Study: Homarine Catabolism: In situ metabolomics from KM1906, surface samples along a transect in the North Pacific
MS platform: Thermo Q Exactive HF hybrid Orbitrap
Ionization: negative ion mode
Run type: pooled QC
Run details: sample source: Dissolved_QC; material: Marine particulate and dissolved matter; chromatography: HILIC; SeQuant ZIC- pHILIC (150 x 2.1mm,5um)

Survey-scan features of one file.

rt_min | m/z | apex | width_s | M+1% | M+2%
12.70 | 228.981 | 1.2e5 | 17 | - | -
12.70 | 420.855 | 6.0e4 | 18 | - | -
12.70 | 175.024 | 4.5e4 | 8 | - | -
12.70 | 280.903 | 4.2e4 | 14 | - | -
12.71 | 111.019 | 4.4e4 | 11 | - | -
12.76 | 144.975 | 8.2e4 | 38 | - | -
12.76 | 194.997 | 6.7e4 | 21 | - | -
12.78 | 195.939 | 6.6e4 | 17 | - | -
12.78 | 196.054 | 5.3e4 | 13 | - | -
12.78 | 128.034 | 4.4e4 | 18 | - | -
12.78 | 147.067 | 4.2e4 | 8 | - | -
12.79 | 181.014 | 1.8e5 | 19 | - | -
12.79 | 61.017 | 1.8e5 | 11 | - | -
12.79 | 199.007 | 8.4e4 | 43 | - | -
12.79 | 211.912 | 7.6e4 | 16 | - | -
12.81 | 245.013 | 8.8e4 | 16 | - | -
12.81 | 136.941 | 6.8e4 | 59 | - | -
12.82 | 330.895 | 5.1e4 | 14 | - | -
12.84 | 163.024 | 1.6e5 | 26 | - | -
12.84 | 273.884 | 7.4e4 | 16 | - | -
12.84 | 242.176 | 6.2e4 | 66 | - | -
12.84 | 65.997 | 5.9e4 | 7 | - | -
12.86 | 132.056 | 2.3e5 | 9 | - | -
12.86 | 350.860 | 6.2e4 | 6 | - | -
12.86 | 135.035 | 4.7e4 | 11 | - | -
12.86 | 165.040 | 4.7e4 | 17 | - | -
12.87 | 114.935 | 2.6e5 | 48 | - | -
12.87 | 108.019 | 5.7e4 | 13 | - | -
12.87 | 99.044 | 4.3e4 | 9 | - | -
12.89 | 281.249 | 7.2e4 | 44 | - | -
12.90 | 92.049 | 1.7e5 | 48 | - | -
12.90 | 61.017 | 1.4e5 | 13 | - | -
12.90 | 380.863 | 7.7e4 | 53 | - | -
12.90 | 283.630 | 4.0e4 | 15 | - | -
12.92 | 99.019 | 4.1e4 | 9 | - | -
12.94 | 115.003 | 2.1e5 | 29 | - | -
12.94 | 89.023 | 1.5e5 | 18 | - | -
12.94 | 157.051 | 1.4e5 | 3 | - | -
12.94 | 398.874 | 7.1e4 | 77 | - | -
12.94 | 187.061 | 5.6e4 | 32 | - | -
12.95 | 171.067 | 2.4e5 | 4 | - | -
12.95 | 131.035 | 2.2e5 | 7 | - | -
12.95 | 120.056 | 2.2e5 | 7 | - | -
12.95 | 121.051 | 2.1e5 | 6 | - | -
12.95 | 148.051 | 2.0e5 | 6 | - | -
12.95 | 118.040 | 1.8e5 | 8 | - | -
12.95 | 136.051 | 1.5e5 | 6 | - | -
12.95 | 81.045 | 1.5e5 | 9 | - | -
12.95 | 150.066 | 1.4e5 | 5 | - | -
12.95 | 134.017 | 1.3e5 | 26 | - | -
12.95 | 124.051 | 1.0e5 | 7 | - | -
12.95 | 147.067 | 9.9e4 | 20 | - | -
12.95 | 74.024 | 7.0e4 | 27 | - | -
12.95 | 93.008 | 6.2e4 | 9 | - | -
12.95 | 121.040 | 6.1e4 | 6 | - | -
12.95 | 173.082 | 5.9e4 | 10 | - | -
12.95 | 236.953 | 4.5e4 | 10 | - | -
12.97 | 293.892 | 1.1e5 | 12 | - | -
12.97 | 227.057 | 6.6e4 | 7 | - | -
12.97 | 123.537 | 4.3e4 | 7 | - | -
12.98 | 157.011 | 7.9e4 | 50 | - | -
13.00 | 346.873 | 6.9e4 | 24 | - | -
13.00 | 335.903 | 6.8e4 | 42 | - | -
13.00 | 161.008 | 6.6e4 | 39 | - | -
13.00 | 143.071 | 5.5e4 | 12 | - | -
13.00 | 99.008 | 5.4e4 | 14 | - | -
13.00 | 236.988 | 5.3e4 | 12 | - | -
13.00 | 148.112 | 4.9e4 | 17 | - | -
13.01 | 314.931 | 5.1e4 | 12 | - | -
13.01 | 99.925 | 4.5e4 | 12 | - | -
13.03 | 152.986 | 1.5e5 | 17 | - | -
13.03 | 370.869 | 1.5e5 | 70 | - | -
13.03 | 215.002 | 1.1e5 | 17 | - | -
13.03 | 226.926 | 6.6e4 | 34 | - | -
13.03 | 256.915 | 6.4e4 | 40 | - | -
13.03 | 151.039 | 6.1e4 | 18 | - | -
13.03 | 146.009 | 5.0e4 | 8 | - | -
13.05 | 96.969 | 1.4e5 | 41 | - | -
13.05 | 206.163 | 7.4e4 | 43 | - | -
13.05 | 283.638 | 6.0e4 | 76 | - | -
13.05 | 257.925 | 4.9e4 | 26 | - | -
13.06 | 392.865 | 7.2e4 | 52 | - | -
13.08 | 330.895 | 7.2e4 | 30 | - | -
13.08 | 94.992 | 6.2e4 | 11 | - | -
13.09 | 139.937 | 2.4e5 | 38 | - | -
13.09 | 164.035 | 6.1e4 | 16 | - | -
13.09 | 184.967 | 5.8e4 | 52 | - | -
13.09 | 208.025 | 5.5e4 | 10 | - | -
13.11 | 286.912 | 6.6e4 | 54 | - | -
13.11 | 140.977 | 5.9e4 | 45 | - | -
13.13 | 65.013 | 2.7e5 | 6 | - | -
13.13 | 136.051 | 2.4e5 | 4 | - | -
13.13 | 148.051 | 2.3e5 | 4 | - | -
13.13 | 92.024 | 2.2e5 | 4 | - | -
13.13 | 82.029 | 2.0e5 | 4 | - | -
13.13 | 163.062 | 1.9e5 | 6 | - | -
13.13 | 134.035 | 1.8e5 | 4 | - | -
13.13 | 82.040 | 1.8e5 | 9 | - | -
13.13 | 122.035 | 1.7e5 | 6 | - | -
13.13 | 105.045 | 1.6e5 | 6 | - | -
13.13 | 150.066 | 1.5e5 | 4 | - | -
13.13 | 81.045 | 1.2e5 | 14 | - | -
13.13 | 133.051 | 1.2e5 | 9 | - | -
13.13 | 111.019 | 1.1e5 | 8 | - | -
13.13 | 186.078 | 1.1e5 | 10 | - | -
13.13 | 114.019 | 1.0e5 | 17 | - | -
13.13 | 137.035 | 8.3e4 | 9 | - | -
13.13 | 177.078 | 7.6e4 | 15 | - | -
13.13 | 173.082 | 5.9e4 | 12 | - | -
13.13 | 241.217 | 5.3e4 | 10 | - | -
13.14 | 192.911 | 6.8e4 | 45 | - | -
13.17 | 146.024 | 6.3e4 | 63 | - | -
13.17 | 157.086 | 5.8e4 | 35 | - | -
13.19 | 290.903 | 1.1e5 | 47 | - | -
13.19 | 414.876 | 9.1e4 | 78 | - | -
13.19 | 204.913 | 7.5e4 | 39 | - | -
13.19 | 226.875 | 6.9e4 | 16 | - | -
13.19 | 391.909 | 6.6e4 | 18 | - | -
13.19 | 121.043 | 3.9e4 | 12 | - | -
13.20 | 61.017 | 1.4e5 | 5 | - | -
13.20 | 198.968 | 7.7e4 | 25 | - | -
13.20 | 334.897 | 5.6e4 | 43 | - | -
13.20 | 280.903 | 5.0e4 | 21 | - | -
13.22 | 336.899 | 2.7e5 | 85 | - | -
13.22 | 181.014 | 1.5e5 | 14 | - | -
13.22 | 136.948 | 1.3e5 | 76 | - | -
13.22 | 95.975 | 9.9e4 | 42 | - | -
13.22 | 136.936 | 6.9e4 | 40 | - | -
13.22 | 239.140 | 6.1e4 | 25 | - | -
13.22 | 338.896 | 5.4e4 | 18 | - | -
13.22 | 238.998 | 5.0e4 | 13 | - | -
13.23 | 162.956 | 8.6e4 | 40 | - | -
13.23 | 273.883 | 7.6e4 | 12 | - | -
13.23 | 222.915 | 5.9e4 | 13 | - | -
13.23 | 165.040 | 4.9e4 | 13 | - | -
13.23 | 394.975 | 4.7e4 | 20 | - | -
13.25 | 137.024 | 7.7e4 | 16 | - | -
13.25 | 227.202 | 6.8e4 | 24 | - | -
13.25 | 196.054 | 4.7e4 | 7 | - | -
13.27 | 130.040 | 1.6e5 | 8 | - | -
13.27 | 320.896 | 8.6e4 | 81 | - | -
13.27 | 420.855 | 6.6e4 | 47 | - | -
13.27 | 195.939 | 5.2e4 | 8 | - | -
13.28 | 224.878 | 1.5e5 | 65 | - | -
13.28 | 396.866 | 8.9e4 | 72 | - | -
13.28 | 177.981 | 6.1e4 | 9 | - | -
13.28 | 168.981 | 5.1e4 | 11 | - | -
13.28 | 314.931 | 4.4e4 | 9 | - | -
13.30 | 298.914 | 1.5e5 | 84 | - | -
13.30 | 297.917 | 5.3e4 | 9 | - | -
13.30 | 93.017 | 4.6e4 | 8 | - | -
13.31 | 186.933 | 1.7e5 | 54 | - | -
13.31 | 458.840 | 7.3e4 | 64 | - | -
13.33 | 138.940 | 9.1e4 | 81 | - | -
13.33 | 212.132 | 8.1e4 | 22 | - | -
13.33 | 61.037 | 4.1e4 | 11 | - | -
13.34 | 227.057 | 6.1e4 | 29 | - | -
13.34 | 116.034 | 5.7e4 | 24 | - | -
13.36 | 224.930 | 1.3e5 | 63 | - | -
13.36 | 210.931 | 4.4e4 | 5 | - | -
13.39 | 226.926 | 5.2e4 | 12 | - | -
13.39 | 228.871 | 4.5e4 | 8 | - | -
13.41 | 109.941 | 2.7e5 | 47 | - | -
13.41 | 90.009 | 6.5e4 | 8 | - | -
13.41 | 201.985 | 5.6e4 | 4 | - | -
13.42 | 350.861 | 5.6e4 | 35 | - | -
13.44 | 114.935 | 2.5e5 | 35 | - | -
13.44 | 111.936 | 1.2e5 | 45 | - | -
13.44 | 242.176 | 7.2e4 | 21 | - | -
13.44 | 124.051 | 6.7e4 | 9 | - | -
13.44 | 107.043 | 6.1e4 | 7 | - | -
13.44 | 189.040 | 5.5e4 | 6 | - | -
13.44 | 257.925 | 5.2e4 | 7 | - | -
13.44 | 103.998 | 4.1e4 | 7 | - | -
13.45 | 180.981 | 8.8e4 | 26 | - | -
13.48 | 283.630 | 5.2e4 | 6 | - | -
13.48 | 123.537 | 4.4e4 | 19 | - | -
13.52 | 358.881 | 1.2e5 | 90 | - | -
13.52 | 530.906 | 1.2e5 | 15 | - | -
13.53 | 100.490 | 7.7e4 | 10 | - | -
13.53 | 335.902 | 6.7e4 | 27 | - | -
13.55 | 168.981 | 8.5e4 | 22 | - | -
13.55 | 218.960 | 5.9e4 | 7 | - | -
13.56 | 222.968 | 2.7e5 | 16 | - | -
13.56 | 328.933 | 7.9e4 | 9 | - | -
13.56 | 95.013 | 5.1e4 | 7 | - | -
13.56 | 203.093 | 5.0e4 | 7 | - | -
13.58 | 171.983 | 1.0e5 | 14 | - | -
13.58 | 201.039 | 4.7e4 | 6 | - | -
13.59 | 258.921 | 2.0e5 | 92 | - | -
13.59 | 141.000 | 1.9e5 | 79 | - | -
13.59 | 82.040 | 1.3e5 | 8 | - | -
13.59 | 81.045 | 1.2e5 | 8 | - | -
13.59 | 79.956 | 1.0e5 | 17 | - | -
13.59 | 189.040 | 7.7e4 | 12 | - | -
13.59 | 74.024 | 5.3e4 | 14 | - | -
13.61 | 203.056 | 2.0e5 | 20 | - | -
13.61 | 262.961 | 1.4e5 | 16 | - | -
13.61 | 222.008 | 1.4e5 | 10 | - | -
13.61 | 118.998 | 1.2e5 | 15 | - | -
13.61 | 424.962 | 9.7e4 | 10 | - | -
13.61 | 259.921 | 6.3e4 | 15 | - | -
13.62 | 162.067 | 9.1e4 | 11 | - | -
13.62 | 212.873 | 8.6e4 | 48 | - | -
13.62 | 436.858 | 8.0e4 | 84 | - | -
13.62 | 380.863 | 7.6e4 | 10 | - | -
13.62 | 112.985 | 6.3e4 | 26 | - | -
13.64 | 131.035 | 2.3e5 | 4 | - | -
13.64 | 65.013 | 2.3e5 | 9 | - | -
13.64 | 68.013 | 2.3e5 | 11 | - | -
13.64 | 105.045 | 2.1e5 | 14 | - | -
13.64 | 123.055 | 2.0e5 | 15 | - | -
13.64 | 163.062 | 1.9e5 | 16 | - | -
13.64 | 159.067 | 1.8e5 | 17 | - | -
13.64 | 130.040 | 1.8e5 | 7 | - | -
13.64 | 122.035 | 1.7e5 | 21 | - | -
13.64 | 107.024 | 1.6e5 | 9 | - | -
13.64 | 65.997 | 1.4e5 | 8 | - | -
13.64 | 95.024 | 1.3e5 | 21 | - | -
13.64 | 138.066 | 1.2e5 | 10 | - | -
13.64 | 108.019 | 1.1e5 | 8 | - | -
13.64 | 149.046 | 1.1e5 | 11 | - | -
13.64 | 66.009 | 1.0e5 | 12 | - | -
13.64 | 173.082 | 9.5e4 | 18 | - | -
13.64 | 111.019 | 8.0e4 | 17 | - | -
13.64 | 112.998 | 7.5e4 | 25 | - | -
13.64 | 215.010 | 7.3e4 | 43 | - | -
13.64 | 177.078 | 5.8e4 | 14 | - | -
13.64 | 116.024 | 5.3e4 | 11 | - | -
13.66 | 312.964 | 1.1e5 | 8 | - | -
13.66 | 102.055 | 6.9e4 | 14 | - | -
13.66 | 117.055 | 4.7e4 | 8 | - | -
13.67 | 235.121 | 6.5e4 | 34 | - | -
13.69 | 92.024 | 2.3e5 | 13 | - | -
13.69 | 157.051 | 1.7e5 | 17 | - | -
13.69 | 186.078 | 1.1e5 | 14 | - | -
13.69 | 121.040 | 9.1e4 | 11 | - | -
13.69 | 276.932 | 8.8e4 | 31 | - | -
13.69 | 141.937 | 7.6e4 | 62 | - | -
13.69 | 138.943 | 6.6e4 | 19 | - | -
13.69 | 99.019 | 6.6e4 | 6 | - | -
13.69 | 97.040 | 6.3e4 | 8 | - | -
13.69 | 146.072 | 6.0e4 | 15 | - | -
13.69 | 152.035 | 5.6e4 | 6 | - | -
13.69 | 257.925 | 5.1e4 | 5 | - | -
13.70 | 121.051 | 1.9e5 | 15 | - | -
13.70 | 118.040 | 1.6e5 | 11 | - | -
13.70 | 204.497 | 1.4e5 | 19 | - | -
13.70 | 150.066 | 1.3e5 | 16 | - | -
13.70 | 107.043 | 1.1e5 | 18 | - | -
13.70 | 110.035 | 9.9e4 | 22 | - | -
13.70 | 144.056 | 7.0e4 | 11 | - | -
13.70 | 120.019 | 5.7e4 | 7 | - | -
13.70 | 143.071 | 5.6e4 | 8 | - | -
13.72 | 138.970 | 1.7e5 | 11 | - | -
13.72 | 147.067 | 7.9e4 | 10 | - | -
13.72 | 138.984 | 7.4e4 | 24 | - | -
13.73 | 82.029 | 2.0e5 | 12 | - | -
13.73 | 311.169 | 6.5e4 | 21 | - | -
13.75 | 280.903 | 5.8e4 | 11 | - | -
13.76 | 191.019 | 1.6e5 | 34 | - | -
13.76 | 212.132 | 9.8e4 | 123 | - | -
13.76 | 149.008 | 9.0e4 | 30 | - | -
13.76 | 206.163 | 7.5e4 | 28 | - | -
13.76 | 300.904 | 5.5e4 | 7 | - | -
13.76 | 284.936 | 5.3e4 | 13 | - | -
13.76 | 162.956 | 4.8e4 | 7 | - | -
13.78 | 171.067 | 2.3e5 | 18 | - | -
13.78 | 90.009 | 1.1e5 | 22 | - | -
13.78 | 187.062 | 7.9e4 | 19 | - | -
13.78 | 146.035 | 7.1e4 | 7 | - | -
13.78 | 342.928 | 6.5e4 | 18 | - | -
13.80 | 341.931 | 1.2e5 | 15 | - | -
13.80 | 87.008 | 1.0e5 | 77 | - | -
13.80 | 228.070 | 9.0e4 | 48 | - | -
13.80 | 256.927 | 6.2e4 | 13 | - | -
13.81 | 182.009 | 1.2e5 | 13 | - | -
13.81 | 94.029 | 6.8e4 | 53 | - | -
13.81 | 90.994 | 4.2e4 | 10 | - | -
13.83 | 114.935 | 2.4e5 | 14 | - | -
13.83 | 418.908 | 1.0e5 | 14 | - | -
13.83 | 242.067 | 6.2e4 | 11 | - | -
13.84 | 216.934 | 1.2e5 | 17 | - | -
13.84 | 212.018 | 9.9e4 | 83 | - | -
13.84 | 293.177 | 5.8e4 | 6 | - | -
13.84 | 283.630 | 5.4e4 | 26 | - | -
13.84 | 93.017 | 4.5e4 | 11 | - | -
13.86 | 110.969 | 2.8e5 | 17 | - | -
13.86 | 211.281 | 8.4e4 | 62 | - | -
13.86 | 151.039 | 5.6e4 | 16 | - | -
13.87 | 145.051 | 2.7e5 | 5 | - | -
13.87 | 136.051 | 1.9e5 | 5 | - | -
13.87 | 150.962 | 1.8e5 | 13 | - | -
13.87 | 133.051 | 1.8e5 | 4 | - | -
13.87 | 122.035 | 1.5e5 | 7 | - | -
13.87 | 144.056 | 9.9e4 | 14 | - | -
13.87 | 93.008 | 9.0e4 | 41 | - | -
13.87 | 171.910 | 8.4e4 | 34 | - | -
13.87 | 110.035 | 8.0e4 | 6 | - | -
13.87 | 108.019 | 7.0e4 | 8 | - | -
13.87 | 177.078 | 7.0e4 | 7 | - | -
13.87 | 191.056 | 6.4e4 | 29 | - | -
13.87 | 173.082 | 6.2e4 | 8 | - | -
13.87 | 165.040 | 5.9e4 | 13 | - | -
13.89 | 124.051 | 8.9e4 | 22 | - | -
13.89 | 264.950 | 8.3e4 | 18 | - | -
13.89 | 138.066 | 6.0e4 | 13 | - | -
13.89 | 136.942 | 5.4e4 | 12 | - | -
13.89 | 244.929 | 4.6e4 | 7 | - | -
13.89 | 227.058 | 4.4e4 | 9 | - | -
13.89 | 162.956 | 4.2e4 | 6 | - | -
13.90 | 211.972 | 8.6e4 | 11 | - | -
13.90 | 347.920 | 5.7e4 | 9 | - | -
13.90 | 197.958 | 5.5e4 | 11 | - | -
13.92 | 263.953 | 1.2e5 | 14 | - | -
13.92 | 132.994 | 8.6e4 | 17 | - | -
13.95 | 444.905 | 1.6e5 | 19 | - | -
13.95 | 65.997 | 8.3e4 | 8 | - | -
13.95 | 314.889 | 7.0e4 | 9 | - | -
13.95 | 111.055 | 6.0e4 | 11 | - | -
13.97 | 209.976 | 2.4e5 | 21 | - | -
13.97 | 90.991 | 1.7e5 | 21 | - | -
13.97 | 208.937 | 1.5e5 | 12 | - | -
13.97 | 365.931 | 1.5e5 | 17 | - | -
13.98 | 198.954 | 1.8e5 | 28 | - | -
13.98 | 290.947 | 1.6e5 | 18 | - | -
13.98 | 138.987 | 7.9e4 | 23 | - | -
13.98 | 378.871 | 4.2e4 | 6 | - | -
14.00 | 348.917 | 2.2e5 | 21 | - | -
14.00 | 269.943 | 1.2e5 | 13 | - | -
14.00 | 274.897 | 7.2e4 | 10 | - | -
14.00 | 148.954 | 6.4e4 | 9 | - | -
14.00 | 227.057 | 5.9e4 | 8 | - | -
14.00 | 304.888 | 5.2e4 | 11 | - | -
14.01 | 236.912 | 1.2e5 | 18 | - | -
14.01 | 426.894 | 6.1e4 | 9 | - | -
14.01 | 392.924 | 6.1e4 | 8 | - | -
14.01 | 228.883 | 5.9e4 | 7 | - | -
14.03 | 158.934 | 1.9e5 | 12 | - | -
14.03 | 220.939 | 1.4e5 | 15 | - | -
14.03 | 260.874 | 1.3e5 | 8 | - | -
14.03 | 102.055 | 5.0e4 | 10 | - | -
14.04 | 330.892 | 1.8e5 | 6 | - | -
14.04 | 254.912 | 1.3e5 | 9 | - | -
14.04 | 253.914 | 1.1e5 | 7 | - | -
14.06 | 61.017 | 2.1e5 | 8 | - | -
14.06 | 452.876 | 1.6e5 | 8 | - | -
14.06 | 356.889 | 1.1e5 | 8 | - | -
14.06 | 358.841 | 9.2e4 | 8 | - | -
14.06 | 180.981 | 8.7e4 | 13 | - | -
14.06 | 272.921 | 8.3e4 | 7 | - | -
14.06 | 143.071 | 5.8e4 | 15 | - | -
14.08 | 82.029 | 1.7e5 | 8 | - | -
14.09 | 374.899 | 1.8e5 | 23 | - | -
14.09 | 84.008 | 1.5e5 | 20 | - | -
14.09 | 210.991 | 7.1e4 | 6 | - | -
14.11 | 456.808 | 2.1e5 | 19 | - | -
14.11 | 96.909 | 1.4e5 | 6 | - | -
14.11 | 136.051 | 1.4e5 | 9 | - | -
14.11 | 114.994 | 9.9e4 | 11 | - | -
14.11 | 97.009 | 7.3e4 | 4 | - | -
14.11 | 114.019 | 7.2e4 | 6 | - | -
14.12 | 154.965 | 1.8e5 | 5 | - | -
14.12 | 339.905 | 7.4e4 | 53 | - | -
14.14 | 296.922 | 7.5e4 | 5 | - | -
14.15 | 176.933 | 1.8e5 | 18 | - | -
14.15 | 470.898 | 1.2e5 | 15 | - | -
14.15 | 195.931 | 1.1e5 | 13 | - | -
14.15 | 96.713 | 9.6e4 | 7 | - | -
14.15 | 156.926 | 7.5e4 | 4 | - | -
14.17 | 129.091 | 2.3e5 | 221 | - | -
14.17 | 97.205 | 1.2e5 | 14 | - | -
14.17 | 184.991 | 1.1e5 | 10 | - | -
14.17 | 338.855 | 9.7e4 | 11 | - | -
14.17 | 281.249 | 7.0e4 | 14 | - | -
14.18 | 176.916 | 2.8e5 | 15 | - | -
14.18 | 259.840 | 2.3e5 | 15 | - | -
14.18 | 434.826 | 1.6e5 | 13 | - | -
14.18 | 292.895 | 1.3e5 | 10 | - | -
14.18 | 232.883 | 6.9e4 | 6 | - | -
14.20 | 95.951 | 1.1e5 | 22 | - | -
14.20 | 138.984 | 1.1e5 | 7 | - | -
14.22 | 218.905 | 2.5e5 | 17 | - | -
14.22 | 492.880 | 2.0e5 | 15 | - | -
14.22 | 175.936 | 1.6e5 | 19 | - | -
14.22 | 314.862 | 1.2e5 | 16 | - | -
14.22 | 249.977 | 1.2e5 | 13 | - | -
14.22 | 198.919 | 8.7e4 | 9 | - | -
14.23 | 412.844 | 9.2e4 | 7 | - | -
14.25 | 227.285 | 1.4e5 | 27 | - | -
14.25 | 409.002 | 1.0e5 | 16 | - | -
14.25 | 528.951 | 9.9e4 | 12 | - | -
14.25 | 157.011 | 8.9e4 | 41 | - | -
14.28 | 339.904 | 7.3e4 | 36 | - | -
14.28 | 123.539 | 7.2e4 | 11 | - | -
14.30 | 148.112 | 6.5e4 | 9 | - | -
14.31 | 218.944 | 1.7e5 | 13 | - | -
14.31 | 296.922 | 1.0e5 | 9 | - | -
14.31 | 107.933 | 8.6e4 | 57 | - | -
14.33 | 238.891 | 2.3e5 | 9 | - | -
